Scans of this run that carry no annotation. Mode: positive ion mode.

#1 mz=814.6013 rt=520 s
184.074:999 196.077:298 273.219:242 290.248:223 600.553:167 288.231:159 255.211:130 359.256:129 328.323:122 272.220:121 289.217:116 432.208:106 185.135:103 108.078:99 633.327:91 174.131:91 163.158:87 600.505:86 285.144:83 177.128:82 425.391:81 95.083:79 125.058:79 417.297:79 167.991:78 187.159:78 187.108:77 335.240:75 237.157:75 307.251:75 548.378:75 107.083:72 580.479:71 173.148:70 329.319:70 776.349:69

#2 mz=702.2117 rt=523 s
355.069:999 359.027:474 299.060:403 356.070:364 223.063:332 281.051:261 225.043:257 341.017:231 266.998:199 357.070:191 285.006:182 184.075:161 429.084:153 371.099:142 167.055:113 361.023:90 430.086:76 300.061:74 301.058:72 431.082:70 207.031:66 415.042:65 372.098:62 373.088:60 286.007:60 149.049:58 224.062:56 360.032:54 297.083:53 699.491:51 267.997:49 343.011:48

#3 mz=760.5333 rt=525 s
760.528:999 699.492:151 184.077:145 197.078:108 197.130:94 758.593:94 407.317:90 700.466:90 641.339:88 706.497:88 172.124:87 211.919:87 435.354:87 145.104:85 653.413:85 144.147:82 682.331:82 277.204:81 327.248:81 335.258:81 544.334:81 249.965:80 299.065:79 127.074:78 218.085:76 558.983:75 757.500:75 165.054:74 149.132:73 675.229:73 351.159:72 565.369:71 617.349:71 405.273:70 225.162:69 311.167:69

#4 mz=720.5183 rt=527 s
323.257:999 266.283:421 294.184:319 129.053:281 207.209:280 231.209:274 718.534:267 196.204:235 717.533:220 365.264:214 324.256:205 438.298:190 420.305:185 110.107:165 545.495:160 288.167:159 279.271:156 172.101:154 699.517:150 229.179:147 155.007:142 163.146:142 190.105:139 123.115:138 263.198:138 165.131:134 133.070:133 147.117:121 137.134:118 135.115:117 360.896:117 391.430:116 187.096:114 261.238:114 345.240:114 383.292:109

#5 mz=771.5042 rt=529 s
184.072:999 771.509:973 768.549:182 125.001:122 769.135:115 135.086:84 309.114:77 186.069:75 442.261:75 228.008:75 163.995:74 366.244:70 214.929:67 443.264:65 563.543:63 369.218:62 351.063:62 385.263:60 687.472:59 147.117:58 543.174:57 715.486:57 751.607:57 321.243:56 127.048:54 164.870:54 138.065:53 543.372:53 389.303:52 716.501:52 240.882:51 658.470:50 427.179:48 608.390:48 326.106:48 688.473:48

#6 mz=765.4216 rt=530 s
184.075:999 475.178:214 507.162:202 230.924:171 231.952:169 213.928:138 211.919:126 359.028:125 204.898:123 625.533:123 147.122:122 712.391:122 181.112:117 133.098:116 210.086:110 253.005:109 185.080:108 625.494:107 96.087:106 414.178:103 668.350:102 479.206:101 671.440:101 477.214:96 457.141:95 685.386:93 474.992:92 104.108:90 211.117:90 355.083:90 403.288:90 212.919:89 163.889:87 351.059:87 505.361:87 424.325:86

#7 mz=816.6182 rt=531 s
184.072:999 274.260:506 328.323:355 290.252:335 275.230:268 618.537:257 185.080:249 105.070:201 381.273:192 121.094:190 292.269:185 600.547:182 138.093:171 97.106:164 138.074:164 520.175:160 503.134:154 601.552:151 373.068:148 435.283:145 117.070:142 603.544:142 167.142:139 225.015:139 128.061:137 145.998:137 246.236:134 688.589:134 648.007:131 155.127:129 162.134:126 262.266:126 371.343:126 127.036:125 109.086:123 262.228:123

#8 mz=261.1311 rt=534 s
261.133:999 232.128:117 161.114:82 186.049:57 235.906:39 227.119:35

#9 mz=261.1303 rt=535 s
261.133:999 207.145:108 122.052:99 234.872:83 164.085:77 185.103:76 235.892:57

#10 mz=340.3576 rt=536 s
256.269:999 200.214:783 230.244:649 125.094:567 264.114:417 163.151:402 114.095:358 275.897:231

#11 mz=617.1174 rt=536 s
617.122:999 540.010:135 224.068:93 302.066:90 267.995:51 285.008:51 357.063:47 356.074:42 101.077:41 200.161:40 311.253:37 227.036:35 147.116:35 281.188:34 181.093:31 413.987:30 457.992:30 95.083:28 218.109:28 227.174:28 163.074:27 133.064:27 331.190:27 613.337:27 269.930:26 288.204:26 391.912:26 461.162:26 289.937:26 250.917:26 217.110:25 272.933:24 423.007:24 576.988:24 610.400:23 396.950:22

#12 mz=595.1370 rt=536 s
299.063:999 281.050:767 355.071:539 225.043:281 282.053:244 285.010:221 301.061:217 300.065:180 223.062:169 357.065:145 226.038:140 207.032:138 283.029:129 266.999:108 297.070:95 287.002:94 356.069:75 208.033:74 373.077:74 302.057:71 227.037:68 296.260:66 268.995:58 286.009:56 239.086:50 268.010:49 227.021:48 251.178:46 172.111:45 303.019:44 339.289:43 592.389:43

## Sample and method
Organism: Oculina patagonica
Mass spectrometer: maXis
Treatment: coral with the two vibrios in separate membranes
Method: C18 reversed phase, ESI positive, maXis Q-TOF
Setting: 20 °C
Material: coral tissue
Project: Metabolomes from O. patagonica - V. mediterranei - V. coralliilyticus co-cultures
